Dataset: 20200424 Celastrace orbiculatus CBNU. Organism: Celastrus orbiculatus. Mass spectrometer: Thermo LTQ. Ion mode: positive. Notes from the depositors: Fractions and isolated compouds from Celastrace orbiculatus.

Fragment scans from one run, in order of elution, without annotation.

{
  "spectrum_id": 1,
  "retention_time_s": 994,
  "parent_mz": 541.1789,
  "x": [213.1300,231.1171,233.1863,273.1875,275.3437,333.2540,351.2530,363.2422,421.0961,481.1707,499.3222],
  "y": [18.05,4.62,4.16,8.08,4.97,9.47,5.17,23.61,4.98,39.75,100.00]
}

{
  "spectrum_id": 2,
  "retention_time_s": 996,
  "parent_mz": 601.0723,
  "x": [213.1355,231.1403,273.1226,291.1423,333.1761,351.2337,363.2344,393.2163,415.3056,416.4291,421.1151,423.2037,453.3217,481.1902,499.3070,523.1960,541.1342,583.1541],
  "y": [7.64,4.47,7.96,4.58,11.11,5.89,17.10,7.23,54.44,7.60,5.33,8.54,9.60,27.76,37.67,12.21,100.00,22.67]
}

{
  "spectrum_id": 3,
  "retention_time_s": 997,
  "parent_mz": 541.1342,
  "x": [213.0871,231.1495,233.1983,273.1659,291.1424,333.1776,363.1526,481.1661,499.2346],
  "y": [9.12,4.22,5.46,8.97,6.78,10.25,19.23,30.64,100.00]
}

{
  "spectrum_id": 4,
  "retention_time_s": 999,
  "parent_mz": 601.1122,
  "x": [393.1786,415.3662,416.4277,499.1801,523.2855,541.1129,583.1574],
  "y": [7.43,100.00,14.54,4.75,27.98,15.72,47.80]
}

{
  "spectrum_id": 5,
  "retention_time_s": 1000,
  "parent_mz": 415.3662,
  "x": [131.0427,133.0001,175.0637,177.0285,221.0539,239.0993,265.1566,283.3056,309.2115,327.3192,353.2713,371.3743,397.2729],
  "y": [5.03,100.00,6.33,88.18,50.54,5.52,25.85,11.30,25.44,60.99,7.89,61.08,23.73]
}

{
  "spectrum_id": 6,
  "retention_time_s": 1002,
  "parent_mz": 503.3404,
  "x": [175.0292,176.9986,219.0176,221.2037,223.0677,239.1811,265.2413,283.1469,309.1805,311.3337,327.2610,353.2385,371.3756,397.3041,415.4203,441.2256,459.4570,485.4536],
  "y": [14.75,100.00,7.71,57.57,8.00,6.74,50.63,30.30,41.89,5.48,28.71,32.86,16.91,15.99,54.44,11.54,89.11,22.63]
}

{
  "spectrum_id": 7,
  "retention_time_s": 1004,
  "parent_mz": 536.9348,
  "x": [158.9954,173.0266,175.1003,189.1640,197.1044,215.1955,231.0504,232.0895,233.1397,235.1378,257.2509,275.0715,281.1147,287.1298,292.3598,293.2551,298.8765,337.2273,354.2674,355.2997,397.3156,414.2211,415.2057,425.4149,459.2236,476.6745,477.2757,503.1459,504.2501,518.4169,519.2474,520.1524],
  "y": [4.78,21.48,72.22,4.03,6.11,57.42,10.68,4.34,36.43,8.03,38.84,13.12,11.00,4.36,6.29,7.60,4.32,23.88,4.13,70.75,10.22,12.72,35.50,9.73,8.57,18.69,82.81,9.19,7.98,24.40,100.00,8.23]
}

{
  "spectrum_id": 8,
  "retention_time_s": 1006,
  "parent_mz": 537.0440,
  "x": [173.0521,175.0614,215.0571,233.1951,257.2083,293.1789,337.2122,355.2790,397.2896,414.3121,415.2585,425.4294,459.2604,477.2416,518.2383,519.2565],
  "y": [8.78,25.85,22.67,24.46,10.26,5.23,9.16,100.00,7.29,14.40,20.14,5.11,9.40,89.31,12.35,34.59]
}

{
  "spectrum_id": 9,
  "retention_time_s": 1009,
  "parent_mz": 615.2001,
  "x": [227.2398,325.1870,353.0409,371.0982,429.3254,430.3609,475.1504,493.1765,579.3726,597.2695],
  "y": [8.53,26.61,4.03,10.51,28.22,4.17,8.38,37.16,5.43,100.00]
}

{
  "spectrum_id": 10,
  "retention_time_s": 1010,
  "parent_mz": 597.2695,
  "x": [175.0347,185.1507,187.0855,198.2233,203.1347,213.1015,227.2464,231.1670,335.1410,353.3021,457.1931,475.2879,579.5276],
  "y": [10.68,20.70,7.82,4.03,15.05,42.19,53.37,100.00,10.00,95.61,7.54,61.77,5.88]
}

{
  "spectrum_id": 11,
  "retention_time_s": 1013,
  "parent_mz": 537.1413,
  "x": [215.1506,233.1711,293.1683,355.1387,415.1128,477.1938],
  "y": [6.65,7.68,100.00,5.74,61.18,10.59]
}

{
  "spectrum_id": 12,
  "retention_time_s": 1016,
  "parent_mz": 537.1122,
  "x": [215.0458,233.1885,293.1366,355.2467,415.2360,477.3559,518.7520,519.4265,520.2843],
  "y": [11.56,6.73,100.00,10.79,61.67,10.31,6.35,14.56,4.65]
}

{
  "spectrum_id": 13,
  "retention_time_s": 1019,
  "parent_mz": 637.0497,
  "x": [179.1285,213.1360,217.0749,231.1915,233.1585,235.0780,255.2054,273.1887,291.2202,309.2097,313.3264,314.3290,317.3125,335.2751,351.1578,353.2791,377.1282,393.2509,395.2740,413.0724,437.1864,455.0593,473.2599,515.1733,535.3229,576.5705,577.3384,590.2040,601.3571,618.5064,619.4615,620.4925],
  "y": [6.57,19.84,16.35,22.60,9.09,5.39,12.46,11.75,5.83,7.98,8.04,11.05,8.45,78.66,4.41,10.60,48.19,5.92,69.09,45.02,32.25,100.00,4.77,90.04,6.52,8.45,27.15,7.65,4.59,26.56,94.14,12.45]
}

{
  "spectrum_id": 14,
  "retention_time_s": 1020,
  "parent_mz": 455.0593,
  "x": [175.1595,179.0524,195.0711,203.0934,213.1379,216.9560,231.2013,232.9095,245.2175,255.1271,272.9937,307.2197,315.2490,335.3585,353.3111,377.2067,395.2360,413.0740,437.3629],
  "y": [27.91,32.18,5.09,5.51,26.42,7.64,25.88,7.02,7.80,20.68,43.38,4.84,6.16,70.46,8.73,25.00,81.01,59.03,100.00]
}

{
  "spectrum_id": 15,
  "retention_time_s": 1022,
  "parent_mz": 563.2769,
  "x": [215.1451,227.1433,233.1698,241.3008,259.2337,287.2197,375.3962,381.2345,393.3344,394.3657,397.1661,415.2996,441.1569,485.4995,503.3851,527.4530,545.3210],
  "y": [5.93,4.49,15.47,7.52,10.23,13.92,11.10,30.25,6.73,4.24,5.75,5.73,27.59,10.14,32.62,10.24,100.00]
}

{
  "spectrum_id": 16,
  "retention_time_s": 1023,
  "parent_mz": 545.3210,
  "x": [167.0936,175.0119,197.0934,215.1756,233.0707,251.1822,257.1634,259.1144,285.1642,319.2313,337.2905,355.0900,373.4076,381.3166,393.4324,397.2220,429.3293,431.2856,467.3748,485.5181,503.2318,517.4310,527.4034],
  "y": [4.33,5.60,6.40,29.08,5.83,4.44,6.08,4.46,4.38,8.21,11.61,5.83,7.86,8.91,18.55,12.06,25.37,5.15,5.29,100.00,20.81,6.56,39.28]
}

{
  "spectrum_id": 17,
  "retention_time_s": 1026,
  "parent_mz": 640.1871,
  "x": [231.0779,291.0797,295.2045,379.1304,413.1750,431.1595,500.4534,501.1454,513.4671,535.1434,553.5365,605.2326,622.4067,623.0406],
  "y": [5.79,25.34,8.81,9.22,31.84,5.67,10.03,100.00,4.18,8.84,7.43,4.57,20.95,73.14]
}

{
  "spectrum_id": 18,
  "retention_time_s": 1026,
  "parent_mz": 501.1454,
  "x": [145.1346,173.0678,185.1601,191.1123,203.1568,213.1213,231.1182,232.7709,249.2403,261.1405,273.1517,277.1741,291.0696,295.1087,319.1867,335.1511,337.1264,353.2658,361.2389,379.2242,395.2519,413.2153,441.0790],
  "y": [4.07,11.83,10.80,24.07,17.04,31.32,82.91,6.77,19.87,9.52,11.63,16.58,57.52,39.82,32.35,16.14,26.90,41.38,9.07,23.47,17.72,100.00,35.23]
}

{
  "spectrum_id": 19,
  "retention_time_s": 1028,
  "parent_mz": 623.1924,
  "x": [213.1450,231.2248,276.9748,287.1199,291.1510,295.2073,309.2231,335.2853,353.3496,359.3196,379.2741,380.2861,381.2922,413.1260,417.4132,440.2919,479.4604,500.1649,501.1537,502.2431,503.3926,521.4323,535.3150,536.5598,537.3932,544.4869,545.4344,562.2862,563.5151,573.3145,586.7544,587.5638,591.6614,604.4564,605.4871,606.3611],
  "y": [7.59,28.54,6.28,6.34,32.13,21.90,8.38,8.58,8.99,22.52,23.97,7.20,6.82,34.89,6.41,9.53,8.07,7.93,91.06,7.44,6.85,6.54,17.38,6.13,10.25,7.21,14.64,26.59,49.05,6.88,6.84,23.43,9.95,35.86,100.00,9.92]
}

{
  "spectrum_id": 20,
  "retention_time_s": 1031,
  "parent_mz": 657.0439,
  "x": [213.0950,231.1019,249.1733,277.1977,291.0276,295.1814,309.2726,335.3025,353.3240,413.1571,414.2870,415.3050,431.1771,456.0281,457.2900,475.2711,516.2918,517.2078,535.1469,536.4484,537.2601,538.2687,578.2484,579.2028,597.4440,638.8862,639.7104],
  "y": [5.33,21.47,4.98,6.85,23.22,25.15,9.23,7.87,8.24,73.39,4.96,4.50,7.83,6.41,13.28,5.89,5.02,9.44,100.00,14.55,34.16,7.48,6.24,33.64,6.86,11.45,5.41]
}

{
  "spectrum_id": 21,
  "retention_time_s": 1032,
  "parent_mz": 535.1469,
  "x": [172.9423,185.0712,195.0263,213.0501,231.0893,249.1865,290.8900,295.2216,309.1245,335.0638,353.2280,371.4304,395.1550,413.2338,475.2241,492.9869,517.3282],
  "y": [7.71,4.36,5.12,9.75,56.98,15.08,10.17,10.41,11.60,4.37,45.73,5.27,5.24,100.00,13.13,5.81,4.20]
}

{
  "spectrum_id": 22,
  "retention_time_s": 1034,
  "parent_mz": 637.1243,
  "x": [349.3372,350.4169,413.1922,455.0715,493.4316,535.2675,575.2872,576.4242,577.1332,577.8310,618.8746,619.5328,620.5063],
  "y": [4.07,6.11,7.67,7.36,6.95,21.86,5.73,8.36,17.92,9.73,19.62,100.00,11.94]
}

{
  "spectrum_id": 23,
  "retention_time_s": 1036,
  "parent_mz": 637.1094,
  "x": [455.1523,493.5010,535.1813,576.7742,577.5092,619.3646,620.4760],
  "y": [8.61,5.36,15.60,12.16,12.19,100.00,18.14]
}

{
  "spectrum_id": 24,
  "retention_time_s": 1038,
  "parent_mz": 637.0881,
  "x": [337.1550,413.2853,455.1044,515.1089,535.2012,576.6151,577.4061,601.3981,618.8770,619.4988,620.4955],
  "y": [4.56,5.47,8.20,6.12,22.86,9.38,16.04,4.43,21.94,100.00,16.37]
}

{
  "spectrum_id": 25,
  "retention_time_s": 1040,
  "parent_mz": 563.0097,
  "x": [175.0001,215.1008,233.1979,293.2617,381.3354,393.3500,394.3090,419.3126,440.5377,441.2626,485.4809,502.4919,503.5150,527.4048,544.6772,545.4408],
  "y": [4.02,13.65,10.36,100.00,7.46,8.62,8.12,7.19,10.23,35.01,6.09,8.47,23.72,8.11,8.62,30.13]
}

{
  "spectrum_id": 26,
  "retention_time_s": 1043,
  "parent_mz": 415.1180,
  "x": [175.0628,215.0816,233.1784,293.1337,355.2324,397.1551],
  "y": [6.85,6.91,15.34,5.48,22.36,100.00]
}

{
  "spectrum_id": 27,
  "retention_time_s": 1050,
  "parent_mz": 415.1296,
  "x": [175.0768,215.1736,233.0981,293.1551,355.2011,397.2602],
  "y": [6.34,6.54,15.17,5.51,21.51,100.00]
}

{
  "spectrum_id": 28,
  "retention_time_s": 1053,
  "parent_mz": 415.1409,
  "x": [175.0796,215.1753,233.1060,293.2211,355.1416,397.2615],
  "y": [7.41,8.56,15.95,5.70,22.51,100.00]
}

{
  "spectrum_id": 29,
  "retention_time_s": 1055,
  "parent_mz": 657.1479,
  "x": [231.1044,249.1509,291.0283,309.2635,413.2003,517.1747,535.2745,639.2466],
  "y": [17.46,5.53,9.12,9.34,68.12,4.57,100.00,6.61]
}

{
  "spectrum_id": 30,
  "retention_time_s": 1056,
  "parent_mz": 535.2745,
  "x": [231.1573,249.2224,291.1796,309.1790,395.2495,413.2266],
  "y": [32.54,11.56,15.54,10.03,4.50,100.00]
}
